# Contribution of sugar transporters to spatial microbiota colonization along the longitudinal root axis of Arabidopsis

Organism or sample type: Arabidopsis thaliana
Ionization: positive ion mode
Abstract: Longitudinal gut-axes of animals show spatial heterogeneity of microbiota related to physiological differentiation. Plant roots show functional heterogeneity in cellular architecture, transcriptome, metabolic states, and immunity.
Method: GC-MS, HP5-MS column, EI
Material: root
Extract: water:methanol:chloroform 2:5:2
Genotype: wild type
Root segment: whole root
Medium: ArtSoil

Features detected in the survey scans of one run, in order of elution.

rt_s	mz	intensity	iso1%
314	159.086	9.3e3	-
314	117.042	4.2e3	-
314	100.017	8.2e3	-
314	229.076	2.6e4	15
314	140.033	1.3e4	6
314	103.057	1.2e4	-
314	118.049	1.0e4	-
314	120.064	1.0e4	-
314	73.124	1.0e4	9
314	63.007	9.6e3	-
314	90.036	7.7e3	-
314	143.014	7.0e3	-
315	126.017	5.5e3	-
316	133.042	5.0e3	-
316	105.028	4.6e3	-
316	108.026	3.9e4	-
316	73.124	3.7e4	-
316	80.034	3.5e4	-
316	88.058	3.0e4	-
316	76.027	2.7e4	-
316	199.053	2.6e4	-
316	110.022	1.8e4	-
316	81.016	1.6e4	-
316	60.028	1.4e4	-
316	119.076	1.4e4	-
316	72.038	1.3e4	-
316	157.059	1.2e4	-
316	177.106	1.2e4	14
316	125.033	1.1e4	-
316	156.052	1.0e4	-
316	123.037	9.9e3	-
316	96.008	9.7e3	-
316	216.067	7.3e3	-
316	104.053	6.9e3	-
316	64.013	5.5e3	-
316	87.051	5.3e3	-
316	70.021	3.6e3	-
317	103.054	4.6e3	-
317	148.069	3.3e4	-
317	126.017	7.4e3	-
318	265.108	3.3e4	-
318	192.990	3.3e4	-
318	284.052	2.3e4	-
318	250.998	1.7e4	22
318	191.116	1.7e4	-
318	249.991	1.5e4	-
318	208.038	1.3e4	-
318	177.016	1.2e4	-
318	80.045	8.8e3	-
318	209.032	8.5e3	-
318	124.999	8.4e3	-
318	118.999	8.2e3	-
318	193.986	7.0e3	-
318	234.975	6.7e3	-
318	178.998	6.6e3	-
318	285.050	6.5e3	-
318	162.976	5.9e3	-
318	225.075	5.6e3	-
318	194.983	4.3e3	-
318	193.109	4.3e3	-
318	133.515	4.2e3	-
318	164.982	4.0e3	-
318	299.065	4.0e3	-
318	131.037	3.6e4	15
318	224.085	2.0e4	-
318	174.047	1.4e4	-
318	117.021	1.3e4	-
318	115.004	1.2e4	-
318	176.043	9.2e3	-
318	119.035	9.0e3	-
318	102.968	8.8e3	-
318	159.113	7.7e3	-
318	86.998	6.8e3	-
318	247.083	6.5e3	-
318	103.002	6.5e3	-
318	266.107	6.4e3	-
318	95.016	5.3e3	-
318	105.017	4.5e3	-
318	85.046	4.1e3	-
318	145.054	4.1e3	-
318	176.087	3.9e3	-
318	239.096	3.7e3	-
318	194.987	3.6e3	-
318	127.025	1.1e4	-
319	86.043	2.8e4	-
319	160.044	2.8e4	-
324	144.085	1.1e4	16
324	159.108	9.1e3	-
324	101.066	5.5e3	-
324	158.101	3.9e3	-
325	235.102	6.7e3	22
326	117.073	1.3e4	-
327	89.042	1.2e4	14
327	69.070	7.2e3	-
328	128.077	2.0e4	13
328	83.007	1.3e4	-
328	85.023	5.2e3	-
328	84.026	4.0e3	-
330	116.054	1.6e4	-
330	144.049	1.5e4	-
330	100.058	8.2e3	-
330	88.022	6.8e3	-
330	129.038	5.4e3	-
331	207.033	7.0e3	22
332	265.022	1.5e4	-
332	248.991	8.8e3	-
332	191.003	4.7e3	-
332	192.988	4.7e3	-
332	266.021	4.5e3	-
333	67.054	7.8e3	8
333	82.077	6.5e3	-
333	83.086	5.2e3	-
334	148.063	2.1e4	-
334	104.053	3.5e4	10
334	74.046	3.0e4	-
334	61.011	1.2e4	-
334	90.040	4.4e3	-
334	119.077	1.6e4	9
338	207.034	1.2e4	-
339	129.038	4.5e3	-
343	102.073	1.7e4	-
345	160.080	2.0e4	13
345	86.060	1.9e4	12
345	75.105	1.3e4	7
345	142.069	1.0e4	17
345	89.036	4.7e3	-
345	116.054	3.8e3	-
346	131.088	2.1e4	-
350	136.026	5.0e3	-
350	166.070	3.1e4	-
350	167.076	1.5e4	-
350	122.007	1.1e4	12
350	97.047	3.9e3	-
351	191.003	3.2e4	19
351	225.044	2.7e4	21
351	247.011	1.4e4	28
351	210.029	1.2e4	-
351	263.043	8.7e3	30
351	189.023	7.9e3	23
351	265.054	4.7e3	30
351	211.024	3.8e3	-
352	279.075	1.6e4	30
352	193.013	8.6e3	-
352	117.020	3.9e3	-
352	176.990	4.4e3	-
352	154.033	1.1e4	-
358	174.059	2.0e4	16
358	74.019	6.1e3	-
358	89.042	4.6e3	-
361	151.058	9.3e3	16
361	71.086	5.7e3	-
363	210.030	2.8e4	-
363	226.045	1.3e4	-
363	211.023	1.1e4	-
363	227.042	8.7e3	-
363	164.986	5.3e3	-
363	299.101	4.3e3	-
363	103.003	3.6e3	-
364	247.011	3.1e4	27
364	193.013	2.2e4	17
364	263.042	2.0e4	28
364	189.023	2.0e4	21
364	133.016	1.7e4	-
364	192.004	1.6e4	-
364	176.989	1.2e4	-
364	265.053	1.2e4	26
364	133.044	1.1e4	-
364	117.019	8.6e3	-
364	203.038	6.8e3	-
364	119.000	6.6e3	-
364	162.972	6.4e3	-
364	115.004	6.1e3	-
364	205.052	5.3e3	-
364	175.008	4.5e3	-
364	119.032	4.5e3	-
364	145.049	4.2e3	-
364	131.067	1.6e4	-
364	60.026	1.5e4	-
364	63.007	1.1e4	-
364	88.058	6.1e3	-
364	91.034	3.8e3	-
364	110.022	3.1e4	5
364	72.039	1.8e4	-
364	64.012	1.2e4	-
364	187.091	1.1e4	15
364	118.049	7.5e3	-
364	104.015	4.7e3	-
364	100.022	4.4e3	-
364	88.019	3.9e3	-
366	192.092	3.2e4	-
366	88.035	1.8e4	14
366	150.055	1.5e4	-
366	75.105	1.3e4	7
366	61.011	1.3e4	-
366	129.038	1.2e4	-
366	175.062	1.2e4	18
366	72.039	1.2e4	-
366	193.091	1.1e4	-
366	101.042	1.0e4	-
366	66.522	9.1e3	-
366	103.005	8.1e3	-
366	115.006	8.1e3	-
366	151.044	7.8e3	11
366	203.057	7.3e3	18
366	67.018	6.4e3	-
366	135.041	4.8e3	-
366	87.026	4.2e3	-
366	105.018	4.2e3	-
366	70.023	3.8e3	-
367	129.073	9.5e3	-
367	173.101	5.0e3	14
367	143.053	4.4e3	-
368	108.026	6.7e3	-
368	200.073	3.8e4	12
368	115.058	2.4e4	-
368	168.066	8.7e3	11
368	60.027	3.8e3	-
369	153.049	2.3e4	13
369	167.065	4.6e3	-
370	221.086	7.2e3	23
372	117.037	3.6e4	13
372	131.050	1.8e4	-
372	75.105	1.2e4	7
372	129.038	9.3e3	-
372	81.070	5.3e3	-
372	132.058	4.5e3	-
374	79.123	5.2e3	-
374	105.033	4.0e3	-
375	66.522	4.1e3	-
375	177.077	3.4e4	15
375	66.021	2.8e4	-
375	205.072	2.0e4	17
375	133.047	1.7e4	-
375	161.082	1.3e4	18
375	150.054	6.3e3	-
380	79.122	4.9e3	-
382	130.101	7.1e3	-
383	130.069	9.7e3	-
383	156.084	6.2e3	-
383	146.069	5.2e3	-
383	130.033	5.1e3	-
383	154.033	1.4e4	15
384	71.061	1.0e4	-
384	110.022	8.7e3	7
384	128.083	7.6e3	-
384	69.041	4.1e3	-
384	217.073	1.5e4	19
385	170.025	5.3e3	9
387	115.057	5.4e3	-
387	154.033	3.5e4	13
387	173.100	1.2e4	15
387	130.073	1.2e4	-
387	117.073	8.8e3	-
387	155.089	7.6e3	-
387	144.097	4.3e3	17
388	130.069	8.2e3	-
390	201.131	5.1e3	16
390	113.097	7.5e3	10
390	95.085	3.7e3	-
391	71.085	5.5e3	-
392	136.052	1.0e4	9
392	92.062	4.7e3	-
392	135.045	4.0e3	-
393	151.042	1.4e4	-
394	244.044	2.4e4	21
394	187.153	1.2e4	-
394	103.056	6.6e3	12
394	274.055	4.3e3	-
394	69.070	5.0e3	-
394	190.109	1.1e4	-
394	100.058	5.8e3	-
394	103.020	5.6e3	-
394	128.054	4.3e3	-
394	218.103	4.1e3	21
395	66.021	9.1e3	-
395	204.088	1.7e4	17
399	147.174	4.0e3	-
401	142.069	7.0e3	-
401	117.037	4.3e3	-
405	155.016	1.2e4	15
405	103.074	6.4e3	-
405	278.107	6.1e3	29
405	105.019	5.1e3	-
405	110.021	4.5e3	7
405	88.019	4.3e3	-
405	240.033	9.9e3	-
405	225.060	9.3e3	-
405	204.088	7.5e3	-
405	332.079	6.0e3	32
405	176.092	5.3e3	-
405	221.085	4.3e3	23
405	97.090	1.3e4	11
405	154.123	1.3e4	-
405	83.085	1.2e4	10
405	139.136	1.1e4	13
405	82.066	9.4e3	-
405	124.112	8.7e3	10
405	169.147	7.4e3	12
405	67.054	5.1e3	-
405	69.068	4.7e3	-
405	126.091	4.2e3	17
405	122.097	3.7e3	-
405	94.066	3.6e3	-
405	81.069	4.7e3	-
405	96.083	3.7e3	-
408	325.115	1.3e4	-
408	265.020	7.7e3	23
408	207.033	7.5e3	21
408	248.990	5.2e3	-
408	326.115	4.9e3	-
409	97.089	1.4e4	8
409	154.123	1.2e4	12
409	83.085	1.2e4	11
409	139.136	9.9e3	-
409	82.066	8.6e3	-
409	124.113	8.6e3	12
409	169.146	6.9e3	12
409	67.054	5.2e3	-
409	69.069	4.4e3	-
409	81.069	4.1e3	-
409	126.091	3.9e3	-
409	96.085	3.8e3	-
409	94.066	3.6e3	-
409	87.067	3.9e3	-
410	100.039	6.7e3	-
410	115.062	4.3e3	-
411	131.086	6.7e3	-
413	156.048	6.5e3	13
413	149.056	3.0e4	-
413	66.021	1.0e4	-
413	133.045	5.4e3	-
413	219.052	4.3e3	22
413	150.054	3.6e3	-
414	133.015	8.6e3	-
414	190.085	8.5e3	18
414	72.039	8.0e3	-
414	175.061	6.8e3	17
414	145.069	6.3e3	-
414	173.064	4.8e3	15
415	125.042	1.5e4	-
415	169.032	8.4e3	15
416	110.021	9.6e3	7
416	225.060	7.7e3	22
416	221.085	5.6e3	22
416	205.054	4.3e3	-
418	152.053	1.1e4	14
421	148.176	3.8e4	-
421	151.046	3.3e4	13
421	102.032	2.9e4	-
421	76.028	2.7e4	-
421	175.050	1.6e4	-
421	71.031	1.3e4	-
421	116.018	1.2e4	-
421	158.010	9.8e3	-
421	136.045	9.1e3	-
421	223.082	6.9e3	-
421	99.016	5.8e3	-
421	87.005	5.2e3	-
421	66.521	5.1e3	-
421	147.411	4.3e3	-
421	114.023	3.8e3	-
421	61.015	3.3e4	-
421	66.021	3.1e4	-
421	60.032	3.0e4	-
421	130.054	2.8e4	-
421	117.052	2.6e4	-
421	88.028	2.3e4	-
421	103.003	2.3e4	-
421	70.022	1.9e4	-
421	118.028	1.8e4	-
421	188.057	1.7e4	-
421	104.050	1.6e4	-
421	105.023	1.6e4	15
421	164.078	1.5e4	-
421	113.024	9.4e3	-
421	143.994	8.7e3	-
421	120.035	8.3e3	-
421	176.042	7.7e3	-
421	86.972	6.5e3	-
421	121.026	5.4e3	-
421	129.978	5.3e3	-
421	62.998	4.7e3	-
421	104.003	4.5e3	-
421	144.067	4.3e3	-
421	189.066	4.0e3	-
422	177.077	6.0e3	-
422	219.088	4.9e3	-
422	268.997	3.7e4	-
422	250.973	1.4e4	25
422	248.990	1.1e4	-
422	323.010	8.8e3	33
422	153.993	7.7e3	-
422	269.997	7.5e3	-
422	191.002	6.5e3	-
422	192.988	5.6e3	-
422	359.068	4.8e3	26
422	281.053	4.2e3	-
422	339.041	1.2e4	38
422	155.053	1.2e4	-
422	285.011	4.6e3	27
